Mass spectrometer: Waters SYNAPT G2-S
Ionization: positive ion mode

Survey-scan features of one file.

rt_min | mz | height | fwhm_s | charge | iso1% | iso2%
10.77 | 566.889 | 2.9e2 | 49 | - | - | -
10.77 | 181.096 | 2.8e2 | 128 | - | - | -
10.77 | 461.140 | 2.6e2 | 56 | - | - | -
10.77 | 126.091 | 2.5e2 | 52 | - | - | -
10.77 | 587.246 | 2.0e2 | 36 | - | - | -
10.82 | 279.093 | 2.0e3 | 261 | - | - | -
10.82 | 260.899 | 5.8e2 | 56 | - | - | -
10.82 | 258.279 | 3.1e2 | 89 | - | - | -
10.82 | 565.235 | 3.1e2 | 31 | - | - | -
10.82 | 179.130 | 3.1e2 | 56 | - | - | -
10.82 | 134.097 | 2.8e2 | 116 | - | - | -
10.82 | 621.272 | 2.4e2 | 28 | - | - | -
10.82 | 202.132 | 2.0e2 | 21 | - | - | -
10.90 | 367.151 | 5.2e2 | 31 | - | - | -
10.90 | 179.119 | 3.7e2 | 81 | - | - | -
10.90 | 284.331 | 3.4e2 | 51 | - | - | -
10.90 | 420.886 | 3.2e2 | 67 | - | - | -
10.90 | 175.098 | 3.1e2 | 115 | - | - | -
10.90 | 724.775 | 2.8e2 | 56 | - | - | -
10.90 | 327.380 | 2.5e2 | 84 | - | - | -
10.90 | 454.828 | 2.4e2 | 84 | - | - | -
10.90 | 361.244 | 1.7e2 | 31 | - | - | -
10.96 | 457.270 | 2.6e3 | 20 | 1 | 31 | -
10.96 | 441.296 | 1.9e3 | 24 | 1 | 38 | -
10.96 | 138.103 | 1.3e3 | 247 | - | - | -
10.96 | 362.150 | 2.7e2 | 80 | - | - | -
10.96 | 395.243 | 1.7e2 | 35 | - | - | -
11.02 | 149.108 | 6.4e2 | 100 | - | - | -
11.02 | 218.108 | 6.4e2 | 176 | - | - | -
11.02 | 383.126 | 4.1e2 | 23 | - | - | -
11.02 | 165.048 | 3.6e2 | 48 | - | - | -
11.02 | 232.168 | 3.2e2 | 44 | - | - | -
11.02 | 386.842 | 3.1e2 | 67 | - | - | -
11.02 | 251.046 | 2.6e2 | 71 | - | - | -
11.02 | 259.094 | 2.4e2 | 44 | - | - | -
11.02 | 559.091 | 2.3e2 | 48 | - | - | -
11.10 | 382.315 | 6.4e2 | 135 | - | - | -
11.10 | 236.164 | 4.2e2 | 31 | - | - | -
11.10 | 435.168 | 3.3e2 | 95 | - | - | -
11.10 | 509.194 | 2.6e2 | 48 | - | - | -
11.15 | 123.092 | 1.7e3 | 231 | - | - | -
11.15 | 176.119 | 6.7e2 | 202 | - | - | -
11.15 | 331.208 | 6.2e2 | 199 | - | - | -
11.15 | 546.827 | 3.0e2 | 35 | - | - | -
11.15 | 126.078 | 2.1e2 | 60 | - | - | -
11.15 | 100.076 | 2.0e2 | 71 | - | - | -
11.15 | 376.257 | 1.7e2 | 39 | - | - | -
11.23 | 611.421 | 8.0e2 | 24 | - | - | -
11.23 | 682.789 | 5.9e2 | 84 | - | - | -
11.23 | 382.317 | 4.9e2 | 43 | - | - | -
11.23 | 168.113 | 4.5e2 | 87 | - | - | -
11.23 | 301.140 | 4.1e2 | 36 | - | - | -
11.23 | 201.111 | 3.9e2 | 159 | - | - | -
11.23 | 277.104 | 3.6e2 | 88 | - | - | -
11.23 | 178.097 | 2.0e2 | 36 | - | - | -
11.23 | 370.869 | 1.7e2 | 44 | - | - | -
11.29 | 148.112 | 4.8e2 | 64 | - | - | -
11.29 | 182.129 | 3.7e2 | 51 | - | - | -
11.29 | 192.113 | 3.1e2 | 59 | - | - | -
11.29 | 145.985 | 1.9e2 | 41 | - | - | -
11.37 | 273.167 | 2.1e3 | 239 | 1 | 20 | -
11.37 | 164.118 | 6.2e2 | 41 | - | - | -
11.37 | 718.836 | 4.1e2 | 108 | - | - | -
11.37 | 163.087 | 4.0e2 | 28 | - | - | -
11.37 | 124.076 | 3.1e2 | 100 | - | - | -
11.37 | 588.806 | 3.1e2 | 72 | - | - | -
11.37 | 274.098 | 3.1e2 | 67 | - | - | -
11.37 | 164.144 | 2.9e2 | 56 | - | - | -
11.37 | 373.219 | 2.8e2 | 96 | - | - | -
11.37 | 141.103 | 2.7e2 | 72 | - | - | -
11.37 | 178.159 | 2.2e2 | 51 | - | - | -
11.43 | 139.098 | 7.7e2 | 69 | - | - | -
11.43 | 161.107 | 6.2e2 | 16 | - | - | -
11.43 | 139.123 | 6.2e2 | 187 | - | - | -
11.43 | 331.206 | 5.3e2 | 33 | - | - | -
11.43 | 701.399 | 5.2e2 | 41 | - | - | -
11.43 | 255.120 | 5.2e2 | 115 | - | - | -
11.43 | 656.793 | 4.5e2 | 108 | - | - | -
11.43 | 514.868 | 4.3e2 | 28 | - | - | -
11.43 | 240.003 | 4.1e2 | 139 | - | - | -
11.43 | 494.811 | 4.0e2 | 87 | - | - | -
11.43 | 285.131 | 3.9e2 | 108 | - | - | -
11.43 | 630.788 | 3.9e2 | 36 | - | - | -
11.43 | 231.119 | 3.3e2 | 20 | - | - | -
11.43 | 444.242 | 2.8e2 | 107 | - | - | -
11.43 | 156.080 | 2.6e2 | 20 | - | - | -
11.43 | 352.895 | 2.4e2 | 36 | - | - | -
11.43 | 267.098 | 2.3e2 | 51 | - | - | -
11.43 | 162.129 | 2.0e2 | 39 | - | - | -
11.48 | 504.845 | 2.7e2 | 120 | - | - | -
11.48 | 127.087 | 2.7e2 | 48 | - | - | -
11.48 | 199.093 | 2.4e2 | 35 | - | - | -
11.48 | 231.083 | 2.2e2 | 43 | - | - | -
11.56 | 335.123 | 5.9e2 | 31 | - | - | -
11.56 | 301.163 | 5.6e2 | 84 | - | - | -
11.56 | 389.093 | 4.7e2 | 39 | - | - | -
11.56 | 195.123 | 3.0e2 | 48 | - | - | -
11.62 | 357.146 | 8.9e2 | 43 | 1 | 33 | -
11.62 | 373.120 | 8.6e2 | 28 | - | - | -
11.62 | 546.820 | 6.2e2 | 52 | - | - | -
11.62 | 189.051 | 3.0e2 | 84 | - | - | -
11.62 | 132.079 | 2.8e2 | 84 | - | - | -
11.62 | 187.145 | 2.7e2 | 33 | - | - | -
11.62 | 113.072 | 2.5e2 | 35 | - | - | -
11.62 | 313.165 | 2.4e2 | 28 | - | - | -
11.70 | 150.128 | 4.1e2 | 140 | - | - | -
11.70 | 353.208 | 3.1e2 | 120 | - | - | -
11.70 | 118.065 | 2.9e2 | 56 | - | - | -
11.70 | 808.739 | 2.7e2 | 107 | - | - | -
11.70 | 366.240 | 2.7e2 | 59 | - | - | -
11.70 | 120.081 | 2.0e2 | 48 | - | - | -
11.70 | 425.132 | 2.0e2 | 28 | - | - | -
11.75 | 375.214 | 2.3e3 | 199 | - | - | -
11.75 | 114.067 | 6.7e2 | 28 | - | - | -
11.75 | 371.126 | 3.4e2 | 24 | - | - | -
11.75 | 305.154 | 3.4e2 | 72 | - | - | -
11.75 | 377.176 | 2.9e2 | 51 | - | - | -
11.75 | 338.285 | 2.8e2 | 56 | - | - | -
11.75 | 637.247 | 2.7e2 | 52 | - | - | -
11.75 | 175.123 | 2.2e2 | 59 | - | - | -
11.75 | 179.154 | 2.1e2 | 48 | - | - | -
11.75 | 191.031 | 2.0e2 | 28 | - | - | -
11.75 | 572.832 | 1.9e2 | 64 | - | - | -
11.83 | 780.152 | 7.5e2 | 24 | - | - | -
11.83 | 335.127 | 6.0e2 | 23 | - | - | -
11.83 | 417.114 | 3.4e2 | 133 | - | - | -
11.83 | 786.820 | 3.2e2 | 64 | - | - | -
11.83 | 536.164 | 3.1e2 | 33 | - | - | -
11.83 | 847.704 | 2.3e2 | 39 | - | - | -
11.83 | 600.838 | 2.0e2 | 36 | - | - | -
11.89 | 779.149 | 9.1e2 | 24 | - | - | -
11.89 | 781.147 | 8.9e2 | 24 | - | - | -
11.89 | 587.249 | 3.7e2 | 52 | - | - | -
11.89 | 221.163 | 3.5e2 | 48 | - | - | -
11.89 | 140.069 | 3.0e2 | 56 | - | - | -
11.89 | 498.898 | 2.0e2 | 20 | - | - | -
11.95 | 111.092 | 1.1e3 | 232 | - | - | -
11.95 | 194.129 | 3.8e2 | 100 | - | - | -
11.95 | 152.082 | 3.3e2 | 105 | - | - | -
11.95 | 191.130 | 2.6e2 | 103 | - | - | -
11.95 | 792.763 | 2.3e2 | 31 | - | - | -
11.95 | 201.115 | 2.2e2 | 24 | - | - | -
12.02 | 766.755 | 6.0e2 | 67 | - | - | -
12.02 | 220.109 | 4.9e2 | 67 | - | - | -
12.02 | 818.765 | 4.7e2 | 64 | - | - | -
12.02 | 286.951 | 2.9e2 | 36 | - | - | -
12.02 | 191.117 | 2.6e2 | 56 | - | - | -
12.08 | 405.175 | 7.5e2 | 59 | - | - | -
12.16 | 151.087 | 3.9e2 | 36 | - | - | -
12.16 | 831.686 | 2.6e2 | 41 | - | - | -
12.16 | 182.191 | 2.5e2 | 64 | - | - | -
12.16 | 164.144 | 2.5e2 | 20 | - | - | -
12.16 | 172.153 | 2.2e2 | 44 | - | - | -
12.22 | 333.094 | 1.2e3 | 199 | - | - | -
12.22 | 421.145 | 9.1e2 | 96 | - | - | -
12.22 | 381.109 | 8.3e2 | 84 | - | - | -
12.22 | 245.100 | 8.1e2 | 44 | - | - | -
12.22 | 136.112 | 7.2e2 | 67 | - | - | -
12.22 | 556.976 | 5.2e2 | 24 | - | - | -
12.22 | 595.947 | 4.6e2 | 39 | - | - | -
12.22 | 430.243 | 3.7e2 | 97 | - | - | -
12.22 | 227.126 | 3.5e2 | 115 | - | - | -
12.22 | 166.135 | 3.2e2 | 76 | - | - | -
12.22 | 157.084 | 3.0e2 | 67 | - | - | -
12.22 | 258.277 | 2.4e2 | 36 | - | - | -
12.22 | 162.112 | 2.4e2 | 36 | - | - | -
12.22 | 200.862 | 2.2e2 | 31 | - | - | -
12.30 | 591.322 | 7.7e2 | 15 | 3 | 75 | -
12.30 | 289.071 | 7.4e2 | 31 | - | - | -
12.30 | 610.626 | 7.3e2 | 31 | 3 | 76 | -
12.30 | 639.972 | 5.4e2 | 24 | 3 | 86 | -
12.30 | 625.965 | 5.0e2 | 39 | - | - | -
12.30 | 220.112 | 4.7e2 | 28 | - | - | -
12.30 | 188.119 | 4.7e2 | 48 | - | - | -
12.30 | 615.950 | 4.6e2 | 28 | - | - | -
12.30 | 571.987 | 4.2e2 | 20 | - | - | -
12.30 | 584.342 | 4.1e2 | 20 | - | - | -
12.30 | 621.271 | 4.0e2 | 40 | - | - | -
12.30 | 601.607 | 3.5e2 | 33 | - | - | -
12.30 | 126.111 | 3.1e2 | 43 | - | - | -
12.30 | 207.124 | 2.8e2 | 31 | - | - | -
12.30 | 630.622 | 2.8e2 | 23 | - | - | -
12.30 | 165.047 | 2.3e2 | 48 | - | - | -
12.35 | 429.236 | 7.1e2 | 36 | - | - | -
12.35 | 152.118 | 6.8e2 | 201 | - | - | -
12.35 | 576.641 | 6.8e2 | 31 | 3 | 88 | -
12.35 | 561.964 | 6.7e2 | 31 | 3 | 70 | -
12.35 | 236.167 | 6.1e2 | 112 | - | - | -
12.35 | 231.120 | 4.7e2 | 31 | - | - | -
12.35 | 615.678 | 4.4e2 | 15 | - | - | -
12.35 | 165.139 | 3.7e2 | 76 | - | - | -
12.35 | 430.388 | 3.1e2 | 39 | - | - | -
12.35 | 124.076 | 2.8e2 | 59 | - | - | -
12.35 | 681.272 | 2.5e2 | 72 | - | - | -
12.35 | 507.298 | 2.4e2 | 43 | - | - | -
12.35 | 329.209 | 2.1e2 | 28 | - | - | -
12.41 | 377.120 | 1.1e3 | 168 | - | - | -
12.41 | 109.076 | 8.0e2 | 244 | - | - | -
12.41 | 625.299 | 7.0e2 | 36 | - | - | -
12.41 | 669.385 | 6.7e2 | 20 | - | - | -
12.41 | 713.404 | 5.2e2 | 28 | - | - | -
12.41 | 581.272 | 5.0e2 | 43 | 3 | 165 | -
12.41 | 556.643 | 4.9e2 | 16 | - | - | -
12.41 | 830.410 | 4.8e2 | 36 | 2 | 120 | -
12.41 | 333.152 | 4.6e2 | 151 | - | - | -
12.41 | 571.319 | 4.6e2 | 28 | - | - | -
12.41 | 585.995 | 4.4e2 | 33 | 3 | 120 | -
12.41 | 606.329 | 4.1e2 | 28 | - | - | -
12.41 | 834.747 | 3.8e2 | 36 | - | - | -
12.41 | 547.958 | 3.4e2 | 28 | - | - | -
12.41 | 591.311 | 3.3e2 | 33 | - | - | -
12.41 | 619.973 | 2.7e2 | 31 | - | - | -
12.41 | 645.638 | 2.6e2 | 16 | - | - | -
12.49 | 547.293 | 6.8e2 | 28 | - | - | -
12.49 | 601.272 | 6.2e2 | 28 | - | - | -
12.49 | 764.369 | 5.5e2 | 25 | 2 | 76 | -
12.49 | 575.948 | 5.4e2 | 33 | - | - | -
12.49 | 230.146 | 4.8e2 | 44 | - | - | -
12.49 | 631.279 | 4.6e2 | 51 | - | - | -
12.49 | 721.899 | 4.5e2 | 20 | - | - | -
12.49 | 259.115 | 4.1e2 | 67 | - | - | -
12.49 | 179.118 | 3.7e2 | 124 | - | - | -
12.49 | 373.121 | 3.6e2 | 51 | - | - | -
12.49 | 239.089 | 2.9e2 | 67 | - | - | -
12.49 | 756.728 | 2.5e2 | 28 | - | - | -
12.55 | 764.378 | 9.4e2 | 28 | - | - | -
12.55 | 816.390 | 8.0e2 | 20 | 2 | 74 | -
12.55 | 742.365 | 7.7e2 | 25 | 2 | 54 | -
12.55 | 786.388 | 7.4e2 | 28 | 1 | 61 | -
12.55 | 290.074 | 7.4e2 | 184 | - | - | -
12.55 | 750.347 | 7.1e2 | 25 | - | - | -
12.55 | 772.364 | 6.8e2 | 21 | 2 | 54 | -
12.55 | 808.401 | 6.6e2 | 28 | - | - | -
12.55 | 802.363 | 6.5e2 | 16 | - | - | -
12.55 | 761.565 | 6.4e2 | 25 | - | - | -
12.55 | 728.336 | 6.0e2 | 28 | - | - | -
12.55 | 735.420 | 5.6e2 | 24 | - | - | -
12.55 | 794.376 | 5.5e2 | 28 | 2 | 79 | -
12.55 | 691.893 | 5.1e2 | 20 | - | - | -
12.55 | 103.076 | 5.0e2 | 79 | - | - | -
12.55 | 639.379 | 4.5e2 | 28 | - | - | -
12.55 | 542.304 | 4.4e2 | 20 | - | - | -
12.55 | 590.623 | 4.4e2 | 20 | 3 | 117 | -
12.55 | 305.158 | 3.5e2 | 97 | - | - | -
12.55 | 742.352 | 3.3e2 | 24 | - | - | -
12.55 | 122.071 | 2.6e2 | 120 | - | - | -
12.63 | 647.370 | 7.0e2 | 28 | - | - | -
12.63 | 720.348 | 6.7e2 | 28 | 2 | 66 | -
12.63 | 706.321 | 6.0e2 | 21 | - | - | -
12.63 | 224.029 | 5.8e2 | 139 | - | - | -
12.63 | 676.323 | 5.7e2 | 23 | - | - | -
12.63 | 713.907 | 5.6e2 | 36 | - | - | -
12.63 | 750.776 | 5.4e2 | 136 | - | - | -
12.63 | 669.882 | 5.2e2 | 28 | - | - | -
12.63 | 699.340 | 5.2e2 | 36 | - | - | -
12.63 | 595.355 | 4.6e2 | 23 | - | - | -
12.63 | 574.243 | 4.1e2 | 20 | - | - | -
12.63 | 757.317 | 3.8e2 | 25 | - | - | -
12.63 | 691.395 | 3.1e2 | 28 | - | - | -
12.63 | 566.258 | 3.0e2 | 16 | - | - | -
12.63 | 698.335 | 2.9e2 | 25 | - | - | -
12.68 | 122.097 | 1.5e3 | 202 | - | - | -
12.68 | 801.345 | 6.7e2 | 23 | - | - | -
12.68 | 301.162 | 6.3e2 | 104 | - | - | -
12.68 | 581.327 | 5.4e2 | 20 | 2 | 54 | -
12.68 | 654.310 | 3.5e2 | 44 | - | - | -
12.68 | 189.052 | 2.5e2 | 48 | - | - | -
12.76 | 536.163 | 2.5e3 | 15 | - | - | -
12.76 | 845.376 | 8.2e2 | 23 | 1 | 46 | -
12.76 | 354.285 | 6.6e2 | 99 | - | - | -
12.76 | 684.310 | 6.5e2 | 25 | - | - | -
12.76 | 544.244 | 6.5e2 | 20 | 2 | 41 | -
12.76 | 610.282 | 6.2e2 | 28 | - | - | -
12.76 | 515.290 | 5.8e2 | 25 | - | - | -
12.76 | 152.119 | 5.5e2 | 28 | - | - | -
12.76 | 376.217 | 5.3e2 | 92 | - | - | -
12.76 | 331.210 | 5.2e2 | 44 | - | - | -
12.76 | 734.814 | 5.0e2 | 36 | - | - | -
12.76 | 817.320 | 4.7e2 | 20 | - | - | -
12.76 | 499.151 | 4.3e2 | 23 | - | - | -
12.76 | 684.800 | 4.3e2 | 44 | - | - | -
12.76 | 138.092 | 4.2e2 | 48 | - | - | -
12.76 | 603.340 | 3.9e2 | 25 | 2 | 67 | -
12.76 | 148.113 | 3.8e2 | 79 | - | - | -
12.76 | 166.109 | 3.7e2 | 228 | - | - | -
12.76 | 530.215 | 3.6e2 | 20 | - | - | -
12.76 | 573.341 | 3.5e2 | 15 | - | - | -
12.76 | 136.049 | 3.0e2 | 20 | - | - | -
12.76 | 817.663 | 3.0e2 | 48 | - | - | -
12.76 | 287.146 | 2.6e2 | 36 | - | - | -
12.76 | 633.337 | 2.5e2 | 28 | - | - | -
12.82 | 467.204 | 9.8e2 | 25 | - | - | -
12.82 | 483.177 | 9.2e2 | 20 | - | - | -
12.82 | 136.112 | 6.7e2 | 51 | - | - | -
12.82 | 537.301 | 4.9e2 | 28 | - | - | -
12.82 | 201.113 | 4.2e2 | 48 | - | - | -
12.82 | 245.138 | 4.2e2 | 76 | - | - | -
12.82 | 313.161 | 3.7e2 | 48 | - | - | -
12.82 | 471.261 | 3.7e2 | 36 | - | - | -
12.82 | 505.171 | 2.8e2 | 36 | - | - | -
12.82 | 421.231 | 2.7e2 | 28 | - | - | -
12.88 | 137.108 | 9.9e2 | 215 | - | - | -
12.88 | 150.103 | 8.1e2 | 239 | - | - | -
12.88 | 303.104 | 5.6e2 | 99 | - | - | -
12.88 | 153.114 | 4.3e2 | 49 | - | - | -
12.88 | 166.951 | 3.2e2 | 112 | - | - | -
12.88 | 259.078 | 3.1e2 | 56 | - | - | -
12.88 | 337.236 | 2.8e2 | 49 | - | - | -
12.96 | 233.078 | 7.9e2 | 236 | - | - | -
12.96 | 175.132 | 6.7e2 | 104 | - | - | -
12.96 | 127.087 | 3.4e2 | 32 | - | - | -
12.96 | 205.145 | 2.0e2 | 23 | - | - | -
13.01 | 125.107 | 2.2e3 | 239 | - | - | -
13.01 | 311.252 | 3.8e2 | 28 | - | - | -
13.01 | 182.190 | 3.3e2 | 44 | - | - | -
13.01 | 239.088 | 2.8e2 | 16 | - | - | -
13.01 | 118.066 | 2.8e2 | 24 | - | - | -
13.01 | 356.192 | 2.6e2 | 51 | - | - | -
13.09 | 162.103 | 1.1e3 | 224 | - | - | -
13.09 | 461.139 | 3.4e2 | 28 | - | - | -
13.15 | 189.113 | 1.2e3 | 23 | - | - | -
13.15 | 187.144 | 5.1e2 | 23 | - | - | -
13.15 | 220.112 | 5.0e2 | 20 | - | - | -
13.15 | 190.134 | 4.6e2 | 224 | - | - | -
13.15 | 207.124 | 4.4e2 | 23 | - | - | -
13.15 | 258.279 | 4.1e2 | 49 | - | - | -
13.15 | 135.092 | 4.1e2 | 32 | - | - | -
13.15 | 353.208 | 3.9e2 | 28 | - | - | -
13.15 | 329.229 | 3.1e2 | 72 | - | - | -
13.23 | 146.981 | 2.1e3 | 104 | - | - | -
13.23 | 290.075 | 1.3e3 | 25 | - | - | -
13.23 | 139.915 | 1.2e3 | 20 | - | - | -
13.23 | 261.130 | 9.9e2 | 48 | - | - | -
13.23 | 107.060 | 9.9e2 | 20 | - | - | -
13.23 | 259.915 | 8.4e2 | 12 | - | - | -
13.23 | 289.068 | 7.2e2 | 84 | - | - | -
13.23 | 291.863 | 5.2e2 | 25 | - | - | -
13.23 | 123.941 | 4.9e2 | 20 | - | - | -
13.23 | 411.863 | 4.8e2 | 20 | - | - | -
13.23 | 285.204 | 4.4e2 | 43 | - | - | -
13.23 | 328.885 | 4.1e2 | 25 | - | - | -
13.23 | 203.129 | 3.9e2 | 23 | - | - | -
13.23 | 725.296 | 3.8e2 | 31 | - | - | -
13.23 | 157.083 | 3.3e2 | 23 | - | - | -
13.29 | 213.112 | 1.7e3 | 15 | - | - | -
13.29 | 342.860 | 1.5e3 | 12 | - | - | -
13.29 | 164.128 | 1.3e3 | 15 | - | - | -
13.29 | 494.809 | 1.2e3 | 12 | - | - | -
13.29 | 110.071 | 9.9e2 | 211 | - | - | -
13.29 | 206.886 | 8.7e2 | 15 | - | - | -
13.29 | 178.123 | 7.7e2 | 25 | - | - | -
13.29 | 767.770 | 7.4e2 | 12 | - | - | -
13.29 | 480.832 | 6.8e2 | 15 | - | - | -
13.29 | 261.111 | 6.4e2 | 20 | - | - | -
13.29 | 136.087 | 5.9e2 | 43 | - | - | -
13.29 | 249.048 | 5.7e2 | 23 | - | - | -
13.29 | 846.693 | 5.7e2 | 15 | - | - | -
13.29 | 616.807 | 5.7e2 | 12 | - | - | -
13.29 | 108.081 | 5.4e2 | 35 | - | - | -
13.29 | 292.072 | 5.2e2 | 63 | - | - | -
13.29 | 108.949 | 5.1e2 | 20 | - | - | -
13.29 | 362.150 | 4.2e2 | 20 | - | - | -
13.29 | 505.164 | 3.9e2 | 20 | - | - | -
13.29 | 836.767 | 3.0e2 | 15 | - | - | -
13.35 | 163.098 | 2.6e3 | 15 | - | - | -
13.35 | 158.097 | 1.2e3 | 96 | - | - | -
13.35 | 216.922 | 1.2e3 | 20 | - | - | -
13.35 | 454.829 | 8.0e2 | 15 | - | - | -
13.48 | 108.962 | 2.5e3 | 12 | - | - | -
13.48 | 133.064 | 1.4e3 | 24 | - | - | -
13.48 | 258.863 | 1.3e3 | 20 | - | - | -
13.48 | 113.940 | 1.1e3 | 28 | - | - | -
13.48 | 127.956 | 1.0e3 | 20 | - | - | -
13.48 | 139.963 | 7.3e2 | 28 | - | - | -
13.48 | 132.955 | 4.4e2 | 20 | - | - | -
13.56 | 131.930 | 2.6e3 | 16 | - | - | -
13.56 | 156.890 | 2.0e3 | 16 | - | - | -
13.56 | 197.917 | 9.3e2 | 20 | - | - | -
13.56 | 115.979 | 8.3e2 | 28 | - | - | -
13.56 | 290.857 | 6.1e2 | 24 | - | - | -
13.56 | 129.980 | 3.5e2 | 41 | - | - | -
13.62 | 279.864 | 1.4e3 | 47 | - | - | -
13.62 | 193.931 | 4.7e2 | 41 | - | - | -
13.62 | 201.865 | 4.4e2 | 20 | - | - | -
13.62 | 347.817 | 3.8e2 | 36 | - | - | -
13.62 | 107.960 | 3.1e2 | 16 | - | - | -
13.70 | 111.969 | 1.6e3 | 31 | - | - | -
13.70 | 247.893 | 1.4e3 | 36 | - | - | -
13.70 | 392.814 | 1.1e3 | 39 | - | - | -
13.70 | 260.889 | 5.3e2 | 31 | - | - | -
13.70 | 112.979 | 4.6e2 | 36 | - | - | -
13.70 | 138.959 | 4.6e2 | 44 | - | - | -
13.70 | 408.787 | 3.9e2 | 20 | - | - | -
13.70 | 293.854 | 3.8e2 | 47 | - | - | -
13.70 | 125.962 | 2.8e2 | 24 | - | - | -
13.70 | 104.958 | 2.6e2 | 28 | - | - | -
13.70 | 265.866 | 2.5e2 | 16 | - | - | -
13.76 | 124.956 | 1.4e3 | 43 | - | - | -
13.76 | 217.860 | 8.8e2 | 31 | - | - | -
13.76 | 192.922 | 8.4e2 | 28 | - | - | -
